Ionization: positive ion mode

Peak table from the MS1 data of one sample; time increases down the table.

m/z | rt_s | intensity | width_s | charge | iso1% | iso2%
384.847 | 73 | 1.2e1 | 13 | - | - | -
281.051 | 74 | 3.0e1 | 9 | - | - | -
379.846 | 76 | 1.5e1 | 9 | - | - | -
146.952 | 77 | 2.3e1 | 11 | - | - | -
195.928 | 77 | 1.5e1 | 13 | - | - | -
160.950 | 77 | 6.1e0 | 6 | - | - | -
244.884 | 77 | 6.1e0 | 11 | - | - | -
147.952 | 78 | 2.7e1 | 4 | - | - | -
153.128 | 78 | 1.0e1 | 14 | - | - | -
183.966 | 78 | 1.0e1 | 12 | - | - | -
113.942 | 78 | 9.9e0 | 10 | - | - | -
326.982 | 79 | 1.4e1 | 8 | - | - | -
299.011 | 79 | 1.2e1 | 9 | - | - | -
243.972 | 80 | 2.6e1 | 16 | - | - | -
115.038 | 80 | 5.1e0 | 5 | - | - | -
114.959 | 81 | 3.1e1 | 6 | - | - | -
277.032 | 83 | 2.0e1 | 6 | - | - | -
223.988 | 83 | 9.1e0 | 6 | - | - | -
143.033 | 83 | 7.1e0 | 10 | - | - | -
124.954 | 83 | 6.5e0 | 6 | - | - | -
292.968 | 83 | 6.1e0 | 8 | - | - | -
169.034 | 84 | 3.2e1 | 5 | - | - | -
125.966 | 84 | 2.4e1 | 9 | - | - | -
185.985 | 84 | 2.3e1 | 12 | - | - | -
230.997 | 84 | 1.8e1 | 8 | - | - | -
133.973 | 84 | 1.4e1 | 6 | - | - | -
182.962 | 85 | 2.6e1 | 29 | - | - | -
130.969 | 85 | 2.0e1 | 5 | - | - | -
128.032 | 85 | 1.4e1 | 15 | - | - | -
113.939 | 85 | 7.1e0 | 11 | - | - | -
341.001 | 86 | 1.2e1 | 9 | - | - | -
298.084 | 87 | 1.6e1 | 10 | - | - | -
152.056 | 87 | 9.7e0 | 6 | - | - | -
133.032 | 88 | 2.7e1 | 6 | - | - | -
161.969 | 88 | 2.3e1 | 12 | - | - | -
304.154 | 88 | 8.1e0 | 9 | - | - | -
310.885 | 89 | 8.8e0 | 5 | - | - | -
340.076 | 90 | 2.3e1 | 6 | - | - | -
220.988 | 91 | 2.4e1 | 4 | - | - | -
426.968 | 91 | 2.2e1 | 7 | - | - | -
433.864 | 91 | 2.2e1 | 9 | - | - | -
423.964 | 91 | 1.6e1 | 4 | - | - | -
248.951 | 91 | 1.5e1 | 8 | - | - | -
638.818 | 91 | 8.5e0 | 9 | - | - | -
189.979 | 91 | 7.6e0 | 8 | - | - | -
149.933 | 92 | 1.0e1 | 8 | - | - | -
281.050 | 93 | 3.1e1 | 40 | - | - | -
206.959 | 93 | 1.3e1 | 7 | - | - | -
332.134 | 94 | 2.7e1 | 9 | - | - | -
140.953 | 94 | 2.7e1 | 24 | - | - | -
113.964 | 95 | 1.6e1 | 7 | - | - | -
112.961 | 95 | 9.1e0 | 17 | - | - | -
101.007 | 95 | 8.1e0 | 11 | - | - | -
223.988 | 96 | 8.1e0 | 7 | - | - | -
379.994 | 96 | 8.1e0 | 6 | - | - | -
182.959 | 97 | 2.9e1 | 12 | - | - | -
386.834 | 97 | 1.1e1 | 9 | - | - | -
315.011 | 98 | 2.8e1 | 5 | - | - | -
229.972 | 98 | 1.9e1 | 7 | - | - | -
313.901 | 99 | 8.1e0 | 6 | - | - | -
511.820 | 99 | 5.1e0 | 7 | - | - | -
281.047 | 100 | 3.0e1 | 18 | - | - | -
121.037 | 101 | 1.3e1 | 6 | - | - | -
153.044 | 101 | 5.1e0 | 6 | - | - | -
213.964 | 102 | 1.7e1 | 7 | - | - | -
155.007 | 102 | 1.4e1 | 6 | - | - | -
137.962 | 103 | 2.5e1 | 30 | - | - | -
254.991 | 103 | 2.0e1 | 5 | - | - | -
144.988 | 103 | 1.6e1 | 6 | - | - | -
117.935 | 103 | 1.3e1 | 10 | - | - | -
108.964 | 103 | 1.2e1 | 8 | - | - | -
149.955 | 104 | 1.0e1 | 5 | - | - | -
100.961 | 105 | 1.8e1 | 13 | - | - | -
383.837 | 105 | 1.0e1 | 6 | - | - | -
147.951 | 106 | 3.2e1 | 29 | - | - | -
299.079 | 106 | 1.2e1 | 17 | - | - | -
109.967 | 106 | 7.1e0 | 9 | - | - | -
379.847 | 107 | 1.0e1 | 14 | - | - | -
103.963 | 108 | 1.8e1 | 32 | - | - | -
128.032 | 108 | 1.3e1 | 19 | - | - | -
113.944 | 108 | 1.0e1 | 6 | - | - | -
343.806 | 108 | 5.0e0 | 9 | - | - | -
128.952 | 109 | 2.2e1 | 13 | - | - | -
298.087 | 109 | 1.6e1 | 11 | - | - | -
435.861 | 109 | 5.1e0 | 10 | - | - | -
424.133 | 110 | 3.0e1 | 7 | - | - | -
146.957 | 110 | 2.0e1 | 8 | - | - | -
108.961 | 110 | 1.4e1 | 11 | - | - | -
178.990 | 110 | 1.2e1 | 7 | - | - | -
221.080 | 110 | 1.2e1 | 9 | - | - | -
182.962 | 111 | 2.7e1 | 15 | - | - | -
382.844 | 111 | 1.8e1 | 5 | - | - | -
272.873 | 111 | 1.3e1 | 9 | - | - | -
383.831 | 111 | 1.2e1 | 11 | - | - | -
111.041 | 111 | 5.1e0 | 11 | - | - | -
291.952 | 112 | 7.3e0 | 9 | - | - | -
113.965 | 113 | 2.2e1 | 5 | - | - | -
130.967 | 113 | 2.2e1 | 29 | - | - | -
147.075 | 113 | 1.0e1 | 8 | - | - | -
108.515 | 114 | 1.0e1 | 9 | - | - | -
